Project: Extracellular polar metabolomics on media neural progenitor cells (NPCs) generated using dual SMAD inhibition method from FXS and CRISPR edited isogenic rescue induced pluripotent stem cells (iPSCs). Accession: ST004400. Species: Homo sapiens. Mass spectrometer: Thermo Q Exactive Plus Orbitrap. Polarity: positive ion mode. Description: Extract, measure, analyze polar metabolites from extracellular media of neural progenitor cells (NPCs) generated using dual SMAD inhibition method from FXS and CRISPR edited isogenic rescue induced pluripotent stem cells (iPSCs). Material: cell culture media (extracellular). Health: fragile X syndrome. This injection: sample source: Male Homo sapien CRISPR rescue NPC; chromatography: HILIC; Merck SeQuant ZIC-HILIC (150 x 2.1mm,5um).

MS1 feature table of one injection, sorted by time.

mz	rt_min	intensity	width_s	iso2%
147.091	5.11	5.7e4	13	-
123.040	5.13	3.8e5	87	-
266.053	5.13	3.7e5	17	-
154.134	5.13	3.7e5	66	-
169.097	5.13	3.2e5	139	-
455.188	5.13	3.1e5	13	-
142.097	5.13	2.5e5	33	-
146.165	5.13	2.4e5	31	-
133.097	5.13	2.1e5	178	-
117.139	5.13	1.6e5	16	-
149.128	5.13	1.4e5	73	-
161.128	5.13	9.0e4	23	-
213.159	5.13	8.8e4	27	-
167.101	5.13	8.3e4	26	-
166.134	5.13	8.1e4	29	-
164.037	5.13	8.0e4	13	-
135.092	5.13	8.0e4	39	-
193.108	5.13	7.8e4	17	-
147.055	5.13	7.4e4	26	-
108.045	5.13	7.3e4	14	-
134.117	5.13	7.0e4	14	-
160.901	5.13	6.6e4	21	-
254.159	5.13	6.0e4	6	-
139.018	5.15	2.8e5	100	-
89.108	5.15	2.5e5	69	-
102.092	5.15	2.5e5	110	-
128.953	5.15	1.4e5	14	-
158.129	5.18	2.8e5	89	-
113.048	5.18	8.9e4	17	-
115.050	5.18	6.5e4	23	-
253.085	5.20	3.8e5	19	-
144.113	5.20	2.4e5	40	-
118.091	5.20	1.7e5	27	-
120.102	5.20	1.5e5	54	-
355.367	5.20	9.0e4	20	-
170.092	5.20	7.0e4	14	-
114.078	5.20	4.9e4	7	-
114.111	5.22	2.7e5	93	-
137.059	5.22	2.7e5	178	-
84.081	5.22	2.5e5	182	-
231.134	5.22	1.9e5	90	-
217.118	5.22	1.4e5	16	-
193.154	5.22	1.4e5	47	-
210.196	5.22	1.3e5	49	-
209.091	5.22	1.2e5	92	-
187.144	5.22	1.1e5	99	-
320.096	5.22	5.7e4	10	-
150.077	5.25	3.2e5	14	-
176.066	5.25	3.0e5	9	-
211.107	5.25	1.8e5	110	-
192.113	5.25	1.6e5	43	-
210.123	5.25	1.5e5	17	-
194.129	5.25	1.4e5	51	-
167.154	5.25	1.3e5	37	-
198.123	5.25	1.3e5	69	-
167.118	5.25	1.1e5	146	-
112.095	5.25	1.1e5	20	-
86.093	5.25	9.4e4	7	-
169.133	5.25	9.4e4	56	-
200.092	5.25	8.5e4	16	-
82.066	5.25	7.1e4	20	-
207.017	5.25	6.3e4	16	-
126.066	5.27	4.3e5	14	-
132.095	5.27	2.1e5	10	-
210.079	5.27	2.0e5	9	-
255.046	5.27	1.9e5	21	-
258.108	5.27	1.8e5	11	-
114.055	5.27	1.8e5	166	-
339.373	5.27	1.7e5	30	-
142.105	5.27	1.1e5	112	-
252.101	5.27	1.0e5	9	-
203.102	5.27	9.3e4	21	-
105.074	5.27	8.9e4	46	-
236.124	5.27	6.7e4	10	-
203.175	5.30	3.3e5	51	-
283.069	5.30	3.0e5	6	-
190.107	5.30	3.0e5	93	-
222.116	5.30	2.6e5	11	-
170.129	5.30	1.8e5	87	-
221.092	5.30	1.6e5	10	-
280.121	5.30	1.6e5	10	-
252.144	5.30	1.4e5	31	-
265.111	5.30	1.4e5	44	-
182.165	5.30	1.2e5	64	-
196.133	5.30	1.2e5	21	-
236.072	5.30	1.1e5	10	-
164.118	5.30	1.1e5	66	-
175.107	5.30	8.1e4	17	-
130.106	5.30	7.2e4	23	-
472.175	5.32	2.6e5	7	-
168.076	5.32	2.4e5	10	-
128.118	5.32	2.2e5	46	-
133.099	5.32	1.9e5	10	-
210.112	5.32	1.5e5	36	-
370.233	5.32	9.5e4	7	-
173.128	5.34	3.3e5	13	-
213.123	5.34	2.9e5	95	-
129.139	5.34	2.5e5	27	-
139.106	5.34	1.8e5	33	-
213.094	5.34	1.0e5	13	-
184.144	5.34	7.7e4	26	-
149.092	5.37	2.1e5	87	-
382.211	5.37	1.9e5	7	-
91.054	5.41	2.0e5	7	-
406.167	5.44	2.8e5	6	-
501.181	5.44	2.6e5	8	-
976.383	5.48	3.8e5	8	-
74.059	5.55	4.1e5	15	-
476.868	5.60	4.2e5	11	-
105.933	5.65	4.3e5	8	-
79.589	5.65	4.0e5	13	-
157.133	5.67	4.4e5	84	-
70.065	5.70	3.0e5	11	-
102.055	5.79	4.4e5	11	-
977.380	5.79	3.6e5	11	-
409.211	5.79	2.5e5	20	-
87.027	5.79	2.5e5	10	-
283.096	5.81	2.9e5	14	-
368.257	5.81	2.3e5	8	-
607.739	5.81	2.0e5	11	-
280.138	5.84	4.7e5	14	-
146.060	5.84	3.9e5	13	-
166.086	5.84	2.6e5	40	-
235.074	5.86	3.7e5	20	-
436.123	5.86	3.4e5	11	-
734.275	5.88	3.8e5	10	-
607.238	5.88	3.4e5	10	-
159.091	5.88	2.2e5	14	-
615.226	5.88	2.2e5	7	-
133.034	5.88	1.3e5	7	-
533.124	5.91	2.7e5	13	40
144.081	5.91	2.1e5	13	-
126.066	5.91	2.1e5	14	-
105.045	5.91	1.8e5	16	-
396.227	5.93	2.7e5	14	-
200.021	5.93	2.0e5	9	-
236.082	5.93	1.8e5	20	-
710.273	5.95	4.3e5	11	-
382.211	5.95	3.4e5	13	-
369.216	5.95	3.2e5	26	-
759.266	5.95	3.1e5	11	-
173.128	5.95	2.8e5	47	-
354.078	5.95	2.3e5	14	-
775.236	5.95	1.5e5	13	-
121.040	5.95	1.1e5	9	-
432.280	5.95	9.0e4	37	-
208.108	5.95	8.7e4	33	-
406.167	5.98	2.2e5	30	-
175.144	5.98	1.7e5	47	-
352.164	5.98	1.5e5	11	-
316.189	5.98	1.4e5	14	-
168.149	5.98	1.2e5	50	-
388.253	5.98	1.1e5	43	-
472.175	6.00	3.7e5	16	-
502.185	6.00	8.3e4	6	-
164.128	6.00	7.8e4	30	-
203.139	6.00	7.8e4	37	-
298.154	6.00	7.4e4	14	-
72.045	6.00	6.8e4	9	-
482.191	6.03	1.6e5	9	-
351.205	6.03	8.9e4	24	-
236.035	6.03	7.9e4	19	-
183.160	6.03	6.0e4	9	-
244.092	6.05	2.3e5	11	-
521.169	6.05	1.7e5	14	-
251.069	6.05	1.3e5	17	-
248.170	6.05	7.6e4	39	-
259.190	6.05	6.3e4	11	-
299.043	6.07	3.5e5	33	-
155.118	6.07	3.1e5	76	-
126.074	6.07	2.0e5	73	-
94.065	6.07	1.5e5	79	-
497.235	6.07	1.0e5	21	-
504.173	6.07	1.0e5	9	-
473.178	6.07	9.3e4	9	-
190.050	6.07	8.9e4	44	-
444.123	6.07	8.4e4	11	-
543.150	6.07	8.4e4	13	-
409.183	6.07	8.3e4	19	-
170.064	6.07	8.2e4	10	-
188.092	6.07	7.1e4	11	-
167.101	6.07	6.4e4	10	-
283.069	6.10	4.3e5	26	-
318.079	6.10	1.3e5	24	-
232.118	6.10	1.0e5	16	-
157.061	6.10	7.7e4	13	-
374.160	6.12	2.3e5	27	-
183.092	6.12	1.7e5	39	-
266.074	6.12	1.6e5	13	-
168.077	6.12	9.2e4	40	-
300.201	6.12	9.0e4	29	-
150.112	6.12	8.3e4	41	-
161.096	6.12	7.9e4	30	-
274.038	6.12	7.7e4	23	-
222.116	6.12	7.1e4	10	-
242.284	6.12	6.2e4	11	-
98.072	6.14	4.0e5	93	-
283.122	6.14	3.8e5	53	-
230.140	6.14	1.8e5	54	-
199.086	6.14	1.4e5	40	-
